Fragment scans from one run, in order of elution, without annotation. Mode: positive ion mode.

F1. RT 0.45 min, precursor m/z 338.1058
# m/e;Intensity
76.0310;45
118.0771;27
129.0504;40
162.0540;37
164.9826;33
177.0545;28
204.0072;30
207.0527;29
211.0617;32
220.0571;27
231.1248;33
237.0090;41
259.0130;30
259.0730;26
275.1866;29
283.0133;28
296.1600;28
318.0151;27
322.0148;34
322.1387;78
336.1104;40
338.1090;999

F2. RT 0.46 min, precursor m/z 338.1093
# m/e;Intensity
150.0416;56
176.0400;47
187.0540;35
196.9918;44
233.0840;35
240.9557;40
241.0681;38
247.0444;72
257.0223;35
281.0268;41
282.0907;37
304.9893;38
311.0537;40
320.0985;38
336.0420;43
338.1070;999

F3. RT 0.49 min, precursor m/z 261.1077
# m/e;Intensity
86.0930;120
88.0343;72
116.0669;70
142.9497;61
144.0642;231
145.0441;67
151.0396;61
169.0404;70
173.0120;67
177.0363;103
177.0544;134
188.9780;64
200.0625;117
201.0495;72
214.0642;75
220.0030;75
227.1660;67
232.0548;67
243.0474;70
243.0835;70
244.0919;86
261.1111;999

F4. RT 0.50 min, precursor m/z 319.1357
# m/e;Intensity
84.0402;29
121.0654;27
129.1007;30
130.1010;25
141.0520;48
148.9861;24
150.0616;69
151.0587;52
157.0493;106
169.0526;29
169.0837;31
173.0900;26
195.0724;23
205.0801;24
211.1286;23
221.0450;24
246.9886;27
264.9898;29
283.1310;25
292.0711;25
303.0829;37
319.1377;999

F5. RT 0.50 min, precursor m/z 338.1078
# m/e;Intensity
102.0498;36
149.0764;46
165.0519;55
175.0267;42
177.0378;49
182.0813;70
189.1177;32
192.9760;37
217.0820;36
225.1246;44
226.1200;32
247.0536;53
256.9910;40
259.1589;49
273.1670;36
277.1457;39
309.1060;36
310.8855;32
319.0726;37
322.1358;47
336.1348;50
338.1090;999

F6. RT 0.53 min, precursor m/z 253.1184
# m/e;Intensity
99.0392;54
110.0670;56
120.0777;221
121.0341;177
133.0288;67
139.0350;400
147.0763;58
154.0384;58
168.0001;54
182.0775;80
194.0825;63
195.1160;87
199.9975;69
200.0821;74
211.0940;69
217.0593;56
218.0593;103
225.0452;54
230.0016;98
235.0716;999
236.0721;130
253.1158;331

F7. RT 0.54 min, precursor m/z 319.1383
# m/e;Intensity
76.0341;25
99.0412;26
112.0732;31
127.0398;31
134.0421;26
149.0598;27
150.0616;30
157.0484;127
160.0560;25
188.9832;30
194.0398;28
214.0695;27
216.1283;27
219.0889;26
224.1278;37
230.1209;30
248.1019;34
266.1339;45
284.0594;34
303.1255;31
317.0785;31
319.1368;999

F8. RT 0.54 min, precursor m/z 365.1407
# m/e;Intensity
97.0601;283
110.0675;829
143.0235;245
145.0848;302
149.0944;245
150.1121;330
151.0961;377
156.0728;858
162.0001;255
169.0534;245
194.0830;264
199.0820;264
227.1571;255
234.0321;255
247.0520;999
251.0380;264
252.0947;255
265.0546;311
277.1727;245
319.1739;292
329.1585;245
363.2197;339

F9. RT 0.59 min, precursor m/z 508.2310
# m/e;Intensity
120.0774;355
121.0832;44
160.9531;44
163.0744;111
166.0841;999
167.0865;207
248.1319;52
337.1040;82
338.1123;74
505.1452;56

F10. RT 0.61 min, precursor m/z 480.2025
# m/e;Intensity
120.0777;243
166.0847;999
167.0869;152
337.1068;44

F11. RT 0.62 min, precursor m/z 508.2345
# m/e;Intensity
120.0792;113
163.0729;146
166.0840;999
167.0895;74
205.0430;48
247.0999;47
337.1065;352
365.1333;46
386.1319;42
407.0673;51

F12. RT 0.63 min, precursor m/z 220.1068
# m/e;Intensity
88.0716;70
95.0623;88
97.0612;57
105.0234;67
131.0652;78
132.0929;148
140.0124;67
149.0496;72
167.0575;67
169.0459;91
175.0828;411
176.1156;999
177.1200;267
180.0057;75
184.0749;85
184.9521;57
201.1138;62
208.0693;78
211.0136;72
215.9668;70
218.1737;72
220.1068;344

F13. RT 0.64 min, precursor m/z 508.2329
# m/e;Intensity
120.0776;649
121.0830;93
149.0594;60
163.0646;114
166.0848;999
167.0865;203
188.0753;58
190.1182;46
233.0680;48
283.1045;46
313.0987;50
316.9961;50
319.1375;56
320.0183;75
337.1025;485
338.1128;50
343.1344;54
358.0371;46
374.1255;83
377.0164;60
380.0599;54
384.1002;48

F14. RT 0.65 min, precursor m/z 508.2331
# m/e;Intensity
120.0764;154
121.0770;44
163.0729;161
166.0842;999
167.0907;64
337.0944;122

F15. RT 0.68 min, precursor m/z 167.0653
# m/e;Intensity
120.0777;999
121.0812;107
149.0579;51
167.0663;55

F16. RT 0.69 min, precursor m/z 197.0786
# m/e;Intensity
108.0711;63
129.0921;74
137.0554;49
137.1107;79
149.0634;65
151.0754;68
154.9306;68
162.0697;52
163.0491;68
164.8868;96
165.0691;55
165.1527;52
169.0511;96
172.9433;63
174.0852;90
179.1112;142
180.0616;123
185.9805;46
187.0397;49
190.9418;68
197.0771;999

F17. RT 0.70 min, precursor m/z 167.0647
# m/e;Intensity
120.0772;999
121.0825;90
149.0602;63
167.0680;172

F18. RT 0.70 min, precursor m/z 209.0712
# m/e;Intensity
83.0401;55
99.0374;86
105.0286;55
113.0875;83
121.0388;62
128.0759;57
130.9788;70
130.9978;49
149.0569;575
162.0865;57
163.0249;44
177.1156;68
191.0806;999
192.0775;70
199.1090;42
203.9422;81

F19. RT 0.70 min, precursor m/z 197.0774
# m/e;Intensity
79.0493;66
85.9416;64
109.0599;56
120.0790;66
122.1223;41
125.0628;99
130.0850;59
137.0549;135
150.0964;48
153.0231;66
154.9413;46
154.9944;64
155.0696;74
156.9423;76
163.0228;46
173.9548;61
174.9632;56
175.1117;71
179.1428;48
197.0782;999

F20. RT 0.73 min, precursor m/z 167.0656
# m/e;Intensity
84.9538;152
120.0774;250
121.0796;142
135.0408;71
143.9949;53
144.0494;84
145.0405;71
149.0429;58
150.0933;71
159.0035;53
159.0475;71
167.0679;999

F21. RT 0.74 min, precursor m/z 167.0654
# m/e;Intensity
84.9546;88
99.0394;88
120.0763;621
121.0815;221
125.0472;52
131.0444;59
135.0459;101
149.0615;55
167.0677;999

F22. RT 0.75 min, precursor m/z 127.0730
# m/e;Intensity
81.0534;75
83.0460;137
84.9614;55
99.0772;68
109.0250;72
109.0411;65
109.0672;103
127.0749;999

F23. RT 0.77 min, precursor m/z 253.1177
# m/e;Intensity
83.0795;37
87.0383;38
97.0619;47
115.0710;32
132.0674;28
139.0286;38
139.0504;120
140.0441;29
166.9711;31
174.0739;31
177.0672;63
190.9595;38
193.0468;41
199.0766;31
207.1230;40
208.1343;47
215.0152;38
221.1432;34
235.0659;37
235.0963;44
240.9420;31
253.1207;999

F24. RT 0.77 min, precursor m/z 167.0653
# m/e;Intensity
83.0839;70
84.9554;57
97.0511;89
102.9667;92
105.0285;51
120.0760;283
121.0836;178
124.0676;86
125.9844;80
135.0236;89
145.0144;99
145.0753;108
148.0926;99
149.0424;86
167.0668;999

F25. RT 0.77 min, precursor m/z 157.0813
# m/e;Intensity
93.0294;151
97.0247;79
97.1007;109
99.0373;67
106.9907;103
111.0730;58
113.0533;51
113.9593;51
115.0711;67
116.9742;54
121.0234;70
130.9859;73
135.9402;76
139.0705;54
141.0502;88
141.0916;70
155.0633;70
157.0816;999

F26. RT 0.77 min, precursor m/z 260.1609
# m/e;Intensity
84.0409;867
87.0950;325
105.0318;361
116.0352;337
118.0879;325
126.0886;301
139.0196;385
167.0482;265
169.1356;457
171.0566;289
175.0150;349
178.0580;445
197.1300;999
201.0390;265
208.0027;289
220.9933;361
229.9692;301
238.0300;361
242.1448;481
242.9898;337
243.1325;349
250.0326;277

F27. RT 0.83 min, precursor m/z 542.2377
# m/e;Intensity
228.1169;113
337.1048;999
338.1100;167
339.1071;45

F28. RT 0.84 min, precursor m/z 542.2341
# m/e;Intensity
228.1188;138
337.1052;999
338.1089;172
339.1078;40

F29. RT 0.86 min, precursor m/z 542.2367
# m/e;Intensity
228.1210;152
337.1049;999
338.1068;182

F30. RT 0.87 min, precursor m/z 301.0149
# m/e;Intensity
141.0554;41
157.0851;48
186.0881;180
189.1183;42
203.0310;41
221.0578;999
222.0605;119
223.0573;314
225.1115;42
299.1399;70
301.0165;154

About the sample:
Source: Homo sapiens
MS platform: maXis
Study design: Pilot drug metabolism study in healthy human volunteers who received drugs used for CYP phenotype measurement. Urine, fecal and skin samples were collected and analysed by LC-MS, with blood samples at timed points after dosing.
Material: skin
Clinical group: healthy
Data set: DrugMetabolism
MassIVE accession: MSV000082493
